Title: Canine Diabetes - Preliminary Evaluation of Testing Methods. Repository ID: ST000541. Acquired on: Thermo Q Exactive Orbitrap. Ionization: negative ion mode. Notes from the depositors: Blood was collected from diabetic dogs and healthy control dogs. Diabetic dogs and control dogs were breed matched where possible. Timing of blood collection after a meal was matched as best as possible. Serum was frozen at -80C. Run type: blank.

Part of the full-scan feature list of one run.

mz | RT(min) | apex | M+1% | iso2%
624.8248 | 0.65 | 3.4e4 | - | -
172.9492 | 0.65 | 3.0e4 | - | -
232.9867 | 0.65 | 2.8e4 | - | -
186.9858 | 0.65 | 2.5e4 | - | -
262.9187 | 0.66 | 1.6e5 | - | -
211.9811 | 0.66 | 7.2e4 | - | -
470.9255 | 0.66 | 7.0e4 | - | -
322.9144 | 0.66 | 6.1e4 | - | -
460.8638 | 0.66 | 3.8e4 | - | -
282.9214 | 0.66 | 3.5e4 | - | -
196.9470 | 0.66 | 3.0e4 | - | -
598.8544 | 0.66 | 2.8e4 | - | -
294.9535 | 0.66 | 2.7e4 | - | -
342.9519 | 0.66 | 2.6e4 | - | -
418.8795 | 0.66 | 2.4e4 | - | -
172.9702 | 0.66 | 1.1e5 | - | -
328.9178 | 0.66 | 6.1e4 | - | -
552.8701 | 0.66 | 5.8e4 | - | -
214.9339 | 0.66 | 5.4e4 | - | -
269.9561 | 0.66 | 3.6e4 | - | -
154.9962 | 0.66 | 2.6e4 | - | -
270.9568 | 0.66 | 2.5e4 | - | -
216.9392 | 0.66 | 1.3e5 | - | -
138.9648 | 0.66 | 7.6e4 | - | -
392.8767 | 0.66 | 5.9e4 | - | -
230.9757 | 0.66 | 5.9e4 | - | -
374.8873 | 0.66 | 4.6e4 | - | -
276.9341 | 0.66 | 3.0e4 | - | -
414.8649 | 0.66 | 2.4e4 | - | -
440.8895 | 0.67 | 7.5e4 | - | -
126.9440 | 0.67 | 6.2e4 | - | -
258.9257 | 0.67 | 3.9e4 | - | -
298.8869 | 0.67 | 3.0e4 | - | -
530.8812 | 0.67 | 6.2e4 | - | -
322.8724 | 0.67 | 4.6e4 | - | -
186.0020 | 0.67 | 4.5e4 | - | -
164.9917 | 0.67 | 4.2e4 | - | -
320.9243 | 0.67 | 4.0e4 | - | -
137.9808 | 0.67 | 3.7e4 | - | -
642.8583 | 0.67 | 3.4e4 | - | -
456.8576 | 0.67 | 3.0e4 | - | -
144.9756 | 0.67 | 3.0e4 | - | -
164.9475 | 0.67 | 2.7e4 | - | -
93.9907 | 0.67 | 2.5e4 | - | -
286.9338 | 0.67 | 5.8e4 | - | -
396.8963 | 0.67 | 4.5e4 | - | -
366.8600 | 0.67 | 3.5e4 | - | -
188.9329 | 0.67 | 2.7e4 | - | -
229.9917 | 0.67 | 2.4e4 | - | -
208.9467 | 0.68 | 8.2e4 | - | -
344.8797 | 0.68 | 7.2e4 | - | -
368.8997 | 0.68 | 2.7e4 | - | -
144.9917 | 0.68 | 2.6e4 | - | -
330.9230 | 0.68 | 5.8e4 | - | -
308.9315 | 0.68 | 3.4e4 | - | -
89.0752 | 0.68 | 8.6e4 | - | -
181.9823 | 0.68 | 4.3e4 | - | -
216.9979 | 0.68 | 3.4e4 | - | -
219.9976 | 0.68 | 2.6e4 | - | -
219.9629 | 0.69 | 1.1e5 | - | -
231.9553 | 0.69 | 9.9e4 | - | -
300.9126 | 0.69 | 9.3e4 | - | -
296.9404 | 0.69 | 7.3e4 | - | -
478.8741 | 0.69 | 5.9e4 | - | -
286.9508 | 0.69 | 4.8e4 | - | -
248.9188 | 0.69 | 4.5e4 | - | -
360.8786 | 0.69 | 4.4e4 | - | -
240.9453 | 0.69 | 4.4e4 | - | -
101.0072 | 0.69 | 4.0e4 | - | -
119.9469 | 0.69 | 3.4e4 | - | -
430.8348 | 0.69 | 2.7e4 | - | -
202.9607 | 0.69 | 2.5e4 | - | -
88.9651 | 0.69 | 1.6e5 | - | -
292.8911 | 0.69 | 1.1e5 | 23 | 19
89.0764 | 0.69 | 6.7e4 | - | -
154.9472 | 0.69 | 6.5e4 | - | -
146.0096 | 0.69 | 4.6e4 | - | -
263.9530 | 0.69 | 3.7e4 | - | -
279.9296 | 0.69 | 3.6e4 | - | -
364.8885 | 0.69 | 2.7e4 | - | -
76.9691 | 0.69 | 2.6e4 | - | -
127.9989 | 0.69 | 2.6e4 | - | -
370.8682 | 0.70 | 1.5e5 | 27 | 16
286.9117 | 0.70 | 1.4e5 | 19 | 43
97.0039 | 0.70 | 1.3e5 | - | -
100.9879 | 0.70 | 1.1e5 | - | -
148.9546 | 0.70 | 1.1e5 | - | -
311.9014 | 0.70 | 9.0e4 | - | -
233.9239 | 0.70 | 6.9e4 | - | -
312.8974 | 0.70 | 6.9e4 | - | -
94.9803 | 0.70 | 5.0e4 | - | -
234.9212 | 0.70 | 5.0e4 | - | -
229.9158 | 0.70 | 4.5e4 | - | -
348.8755 | 0.70 | 4.1e4 | 20 | -
116.0352 | 0.70 | 2.8e4 | - | -
302.9150 | 0.70 | 2.7e4 | - | -
260.8974 | 0.70 | 2.6e4 | - | -
211.9310 | 0.70 | 2.6e4 | - | -
356.9070 | 0.70 | 1.4e5 | 27 | 14
346.8780 | 0.70 | 7.8e4 | - | -
115.9990 | 0.70 | 5.4e4 | - | -
209.9338 | 0.70 | 5.0e4 | - | -
96.0087 | 0.70 | 4.7e4 | - | -
122.9755 | 0.70 | 4.5e4 | - | -
272.8826 | 0.70 | 3.6e4 | - | -
99.0196 | 0.70 | 3.4e4 | - | -
287.9528 | 0.70 | 3.4e4 | - | -
280.9390 | 0.70 | 3.1e4 | - | -
254.9393 | 0.70 | 2.9e4 | - | -
362.8805 | 0.70 | 2.6e4 | - | -
288.9495 | 0.70 | 1.1e5 | 14 | -
228.9409 | 0.70 | 1.0e5 | - | -
117.0191 | 0.70 | 5.6e4 | - | -
124.0074 | 0.70 | 4.1e4 | - | -
376.8939 | 0.70 | 3.9e4 | - | -
138.0309 | 0.71 | 3.8e4 | - | -
102.9488 | 0.71 | 3.5e4 | - | -
227.9004 | 0.71 | 3.2e4 | - | -
144.9773 | 0.71 | 2.4e4 | - | -
222.9355 | 0.71 | 1.3e5 | - | -
230.9556 | 0.71 | 1.2e5 | - | -
170.8332 | 0.71 | 5.6e4 | - | -
145.0617 | 0.71 | 5.0e4 | - | -
168.8362 | 0.71 | 4.0e4 | - | -
231.8945 | 0.71 | 3.4e4 | - | -
320.8860 | 0.71 | 3.0e4 | - | -
89.0238 | 0.71 | 1.7e5 | - | -
302.8982 | 0.71 | 2.9e4 | - | -
225.0615 | 0.72 | 1.4e5 | - | -
210.9721 | 0.72 | 9.8e4 | - | -
259.8159 | 0.72 | 8.4e4 | - | -
143.0350 | 0.72 | 3.9e4 | - | -
71.0132 | 0.72 | 2.9e4 | - | -
131.0349 | 0.72 | 2.7e4 | - | -
209.9757 | 0.72 | 2.4e4 | - | -
130.9572 | 0.72 | 3.2e4 | - | -
260.9692 | 0.72 | 3.0e4 | - | -
94.9246 | 0.73 | 1.3e5 | - | -
162.9118 | 0.73 | 4.2e4 | - | -
198.8882 | 0.73 | 3.9e4 | - | -
138.9875 | 0.73 | 3.3e4 | - | -
233.9780 | 0.73 | 3.3e4 | - | -
138.9068 | 0.73 | 2.9e4 | - | -
119.0351 | 0.73 | 2.9e4 | - | -
252.9067 | 0.73 | 1.0e5 | - | -
210.9140 | 0.73 | 5.1e4 | - | -
74.9612 | 0.73 | 5.1e4 | - | -
196.8112 | 0.73 | 5.0e4 | - | -
172.8679 | 0.73 | 4.9e4 | - | -
230.8985 | 0.73 | 4.6e4 | - | -
280.9755 | 0.73 | 4.3e4 | - | -
236.9685 | 0.73 | 3.8e4 | - | -
126.8810 | 0.73 | 3.5e4 | - | -
279.9797 | 0.73 | 3.2e4 | - | -
158.8925 | 0.73 | 3.0e4 | - | -
254.9042 | 0.73 | 2.6e4 | - | -
180.8995 | 0.73 | 1.5e5 | - | -
208.9171 | 0.73 | 1.4e5 | - | -
193.8155 | 0.73 | 1.4e5 | - | -
156.8954 | 0.73 | 1.4e5 | - | -
136.9323 | 0.73 | 1.2e5 | - | -
139.9975 | 0.73 | 1.1e5 | - | -
180.8810 | 0.73 | 8.3e4 | - | -
136.9098 | 0.73 | 8.1e4 | - | -
154.9281 | 0.73 | 4.3e4 | - | -
205.8396 | 0.73 | 4.3e4 | - | -
220.8553 | 0.73 | 3.5e4 | - | -
258.9249 | 0.73 | 3.4e4 | - | -
96.9218 | 0.73 | 2.9e4 | - | -
222.8858 | 0.73 | 2.8e4 | - | -
274.8889 | 0.73 | 2.6e4 | - | -
186.8919 | 0.73 | 2.6e4 | - | -
148.9437 | 0.74 | 1.6e5 | - | -
223.8486 | 0.74 | 1.4e5 | 8 | 30
170.8708 | 0.74 | 8.0e4 | - | -
273.9867 | 0.74 | 7.8e4 | - | -
182.8964 | 0.74 | 5.2e4 | - | -
173.9899 | 0.74 | 3.7e4 | - | -
138.9293 | 0.74 | 3.2e4 | - | -
228.8851 | 0.74 | 2.8e4 | - | -
159.9934 | 0.74 | 2.8e4 | - | -
227.9958 | 0.74 | 2.6e4 | - | -
243.9903 | 0.74 | 2.5e4 | - | -
221.8517 | 0.74 | 1.2e5 | - | -
89.0751 | 0.74 | 1.2e5 | - | -
215.9954 | 0.74 | 9.1e4 | 12 | 51
232.9144 | 0.74 | 5.5e4 | - | -
178.9973 | 0.74 | 5.2e4 | - | -
158.8467 | 0.74 | 5.1e4 | - | -
175.0093 | 0.74 | 5.1e4 | - | -
229.8820 | 0.74 | 4.9e4 | - | -
177.8448 | 0.74 | 3.4e4 | - | -
166.8331 | 0.74 | 3.1e4 | - | -
126.0003 | 0.74 | 2.9e4 | - | -
126.9037 | 0.74 | 2.9e4 | - | -
181.8380 | 0.74 | 2.6e4 | - | -
118.9516 | 0.74 | 2.6e4 | - | -
267.8558 | 0.74 | 2.5e4 | - | -
185.8749 | 0.74 | 2.5e4 | - | -
92.0066 | 0.74 | 1.6e5 | - | -
160.9898 | 0.74 | 1.2e5 | - | -
230.9758 | 0.74 | 1.1e5 | - | -
172.0059 | 0.74 | 1.1e5 | - | -
125.8732 | 0.74 | 1.1e5 | - | -
274.9828 | 0.74 | 1.1e5 | - | -
186.9692 | 0.74 | 9.1e4 | - | -
213.8528 | 0.74 | 7.9e4 | - | -
196.9853 | 0.74 | 7.3e4 | - | -
88.9012 | 0.74 | 6.7e4 | - | -
249.0201 | 0.74 | 6.5e4 | - | -
215.8497 | 0.74 | 5.9e4 | - | -
200.0092 | 0.74 | 5.6e4 | - | -
219.0268 | 0.74 | 5.6e4 | - | -
248.9866 | 0.74 | 5.3e4 | - | -
159.0087 | 0.74 | 5.1e4 | - | -
258.0210 | 0.74 | 5.0e4 | - | -
207.8367 | 0.74 | 5.0e4 | - | -
148.9898 | 0.74 | 4.6e4 | - | -
179.8415 | 0.74 | 4.4e4 | - | -
288.0232 | 0.74 | 4.4e4 | - | -
222.8524 | 0.74 | 4.1e4 | - | -
242.0093 | 0.74 | 3.9e4 | - | -
290.8605 | 0.74 | 3.8e4 | - | -
185.9726 | 0.74 | 3.8e4 | - | -
231.8789 | 0.74 | 3.7e4 | - | -
172.9897 | 0.74 | 3.6e4 | - | -
158.0121 | 0.74 | 3.4e4 | - | -
221.0087 | 0.74 | 3.0e4 | - | -
184.0057 | 0.74 | 3.0e4 | - | -
272.9901 | 0.74 | 2.9e4 | - | -
223.0215 | 0.74 | 2.7e4 | - | -
251.8265 | 0.74 | 2.7e4 | - | -
152.0190 | 0.74 | 2.5e4 | - | -
218.9756 | 0.74 | 2.5e4 | - | -
214.0142 | 0.75 | 1.6e5 | 15 | 20
289.0193 | 0.75 | 1.4e5 | - | -
234.0087 | 0.75 | 1.1e5 | - | -
235.0050 | 0.75 | 1.1e5 | - | -
131.0132 | 0.75 | 1.0e5 | - | -
174.9859 | 0.75 | 8.8e4 | - | -
179.0143 | 0.75 | 8.3e4 | - | -
218.0310 | 0.75 | 7.9e4 | - | -
262.0379 | 0.75 | 7.8e4 | - | -
248.0235 | 0.75 | 6.4e4 | - | -
127.8702 | 0.75 | 6.2e4 | - | -
188.9847 | 0.75 | 6.1e4 | - | -
218.9933 | 0.75 | 6.0e4 | - | -
249.0009 | 0.75 | 5.9e4 | - | -
263.0342 | 0.75 | 5.9e4 | - | -
257.0246 | 0.75 | 5.8e4 | - | -
130.0174 | 0.75 | 5.7e4 | - | -
150.0265 | 0.75 | 5.5e4 | - | -
261.0414 | 0.75 | 5.5e4 | - | -
158.9912 | 0.75 | 5.4e4 | - | -
233.0119 | 0.75 | 4.9e4 | - | -
306.0449 | 0.75 | 4.2e4 | - | -
221.0254 | 0.75 | 4.0e4 | - | -
194.9893 | 0.75 | 3.4e4 | - | -
278.0158 | 0.75 | 3.3e4 | - | -
220.0284 | 0.75 | 3.1e4 | - | -
153.0154 | 0.75 | 2.9e4 | - | -
222.0251 | 0.75 | 2.8e4 | - | -
247.9904 | 0.75 | 2.8e4 | - | -
171.0094 | 0.75 | 2.7e4 | - | -
305.0488 | 0.75 | 2.7e4 | - | -
307.0420 | 0.75 | 2.5e4 | - | -
279.0122 | 0.75 | 2.4e4 | - | -
175.0204 | 0.75 | 2.4e4 | - | -
178.0181 | 0.75 | 6.8e4 | - | -
244.0159 | 0.75 | 5.6e4 | - | -
248.0052 | 0.75 | 5.2e4 | - | -
229.9797 | 0.75 | 3.9e4 | - | -
137.0063 | 0.75 | 2.9e4 | - | -
217.0343 | 0.75 | 2.8e4 | - | -
222.9847 | 0.75 | 2.7e4 | - | -
151.0228 | 0.76 | 1.3e5 | - | -
213.0178 | 0.76 | 1.2e5 | - | -
214.9995 | 0.76 | 3.0e4 | - | -
109.0083 | 0.76 | 2.9e4 | - | -
168.9900 | 0.76 | 2.9e4 | - | -
103.0242 | 0.76 | 2.8e4 | - | -
178.0009 | 0.76 | 2.6e4 | - | -
121.0122 | 0.76 | 4.7e4 | - | -
258.9707 | 0.76 | 4.7e4 | - | -
212.0213 | 0.76 | 4.4e4 | - | -
118.9923 | 0.76 | 3.7e4 | - | -
189.0054 | 0.76 | 3.4e4 | - | -
256.0285 | 0.76 | 2.6e4 | - | -
302.8983 | 0.76 | 4.0e4 | - | -
120.0158 | 0.76 | 3.0e4 | - | -
192.9938 | 0.76 | 2.4e4 | - | -
137.0355 | 0.76 | 2.4e4 | - | -
260.9693 | 0.77 | 3.6e4 | - | -
88.8990 | 0.77 | 9.7e4 | - | -
134.9902 | 0.77 | 9.2e4 | - | -
89.0771 | 0.77 | 5.6e4 | - | -
236.9688 | 0.77 | 2.8e4 | - | -
278.9799 | 0.78 | 1.4e5 | - | -
231.9781 | 0.78 | 1.3e5 | - | -
170.9742 | 0.78 | 5.1e4 | - | -
277.9833 | 0.78 | 3.4e4 | - | -
176.9616 | 0.78 | 8.6e4 | - | -
160.9178 | 0.78 | 6.6e4 | - | -
133.9942 | 0.78 | 3.4e4 | - | -
210.9722 | 0.79 | 2.6e4 | - | -
94.9804 | 0.79 | 2.8e4 | - | -
440.8855 | 0.79 | 2.7e4 | - | -
258.9146 | 0.80 | 4.3e4 | - | -
129.9757 | 0.80 | 4.1e4 | - | -
89.0764 | 0.80 | 5.8e4 | - | -
119.9469 | 0.80 | 3.5e4 | - | -
191.9462 | 0.80 | 3.1e4 | - | -
146.9661 | 0.81 | 5.5e4 | - | -
206.9725 | 0.81 | 4.9e4 | - | -
173.9655 | 0.81 | 3.3e4 | - | -
524.8632 | 0.82 | 2.6e4 | - | -
318.8704 | 0.82 | 2.5e4 | - | -
196.9409 | 0.83 | 3.2e4 | - | -
118.9656 | 0.83 | 3.2e4 | - | -
146.9233 | 0.83 | 2.7e4 | - | -
89.0751 | 0.84 | 6.5e4 | - | -
212.9672 | 0.84 | 2.5e4 | - | -
231.9314 | 0.84 | 4.8e4 | - | -
88.9012 | 0.84 | 4.1e4 | - | -
170.8708 | 0.86 | 2.5e4 | - | -
387.1140 | 0.87 | 2.7e4 | - | -
92.0066 | 0.89 | 1.6e5 | - | -
144.9229 | 0.90 | 9.5e4 | - | -
210.9140 | 0.90 | 2.5e4 | - | -
78.9585 | 0.90 | 2.4e4 | - | -
88.9664 | 0.91 | 1.6e5 | - | -
89.0751 | 0.91 | 1.2e5 | - | -
149.0454 | 0.92 | 5.5e4 | - | -
127.9989 | 0.92 | 3.0e4 | - | -
88.9012 | 0.93 | 8.4e4 | - | -
343.9946 | 0.93 | 3.3e4 | - | -
205.8396 | 0.94 | 2.8e4 | - | -
259.8161 | 0.94 | 2.4e4 | - | -
171.9104 | 0.96 | 2.7e4 | - | -
244.9284 | 0.96 | 2.6e4 | - | -
316.9475 | 0.97 | 2.6e4 | - | -
144.9916 | 0.97 | 2.6e4 | - | -
255.8219 | 0.98 | 5.6e4 | - | -
257.8190 | 0.98 | 5.0e4 | - | -
100.9879 | 0.99 | 1.3e5 | - | -
92.0066 | 1.00 | 1.7e5 | - | -
310.9318 | 1.00 | 3.2e4 | - | -
524.8632 | 1.00 | 2.7e4 | - | -
88.8992 | 1.00 | 8.5e4 | - | -
144.9445 | 1.01 | 3.2e4 | - | -
188.9329 | 1.02 | 3.1e4 | - | -
89.0771 | 1.03 | 5.4e4 | - | -
96.9598 | 1.05 | 1.4e5 | - | -
115.0036 | 1.06 | 3.3e4 | - | -
266.9447 | 1.08 | 2.4e4 | - | -
123.9020 | 1.10 | 3.2e4 | - | -
144.9773 | 1.16 | 2.9e4 | - | -
89.0748 | 1.17 | 1.0e5 | - | -
178.9774 | 1.17 | 8.5e4 | - | -
88.8990 | 1.18 | 1.2e5 | - | -
90.9801 | 1.18 | 2.6e4 | - | -
89.0766 | 1.19 | 9.3e4 | - | -
88.9009 | 1.19 | 8.1e4 | - | -
102.9487 | 1.19 | 4.4e4 | - | -
450.8403 | 1.20 | 2.7e4 | - | -
129.0306 | 1.21 | 2.5e4 | - | -
218.9820 | 1.22 | 3.9e4 | - | -
112.0405 | 1.22 | 2.5e4 | - | -
157.0116 | 1.22 | 6.9e4 | - | -
149.0090 | 1.23 | 3.8e4 | - | -
235.9258 | 1.23 | 2.6e4 | - | -
116.0352 | 1.24 | 2.5e4 | - | -
202.9804 | 1.24 | 2.4e4 | - | -
155.9914 | 1.24 | 2.4e4 | - | -
226.9783 | 1.25 | 4.9e4 | - | -
146.0097 | 1.25 | 4.5e4 | - | -
248.9602 | 1.25 | 9.9e4 | - | -
148.0251 | 1.25 | 6.2e4 | - | -
260.8973 | 1.25 | 2.8e4 | - | -
103.0034 | 1.26 | 1.2e5 | - | -
141.0305 | 1.26 | 3.2e4 | - | -
130.0145 | 1.27 | 1.4e5 | - | -
127.9989 | 1.28 | 3.5e4 | - | -
154.9741 | 1.28 | 3.9e4 | - | -
226.9277 | 1.28 | 3.0e4 | - | -
201.0151 | 1.29 | 3.0e4 | - | -
155.0099 | 1.29 | 2.6e4 | - | -
123.9020 | 1.30 | 2.5e4 | - | -
320.8861 | 1.30 | 3.7e4 | - | -
144.9917 | 1.31 | 2.6e4 | - | -
101.0072 | 1.32 | 4.0e4 | - | -
138.0308 | 1.33 | 3.2e4 | - | -
230.9556 | 1.33 | 3.1e4 | - | -
89.0750 | 1.33 | 9.7e4 | - | -
211.9811 | 1.33 | 4.2e4 | - | -
88.8992 | 1.34 | 9.6e4 | - | -
233.9051 | 1.34 | 2.6e4 | - | -
316.9475 | 1.34 | 2.5e4 | - | -
204.9568 | 1.34 | 2.4e4 | - | -
298.8706 | 1.35 | 2.5e4 | - | -
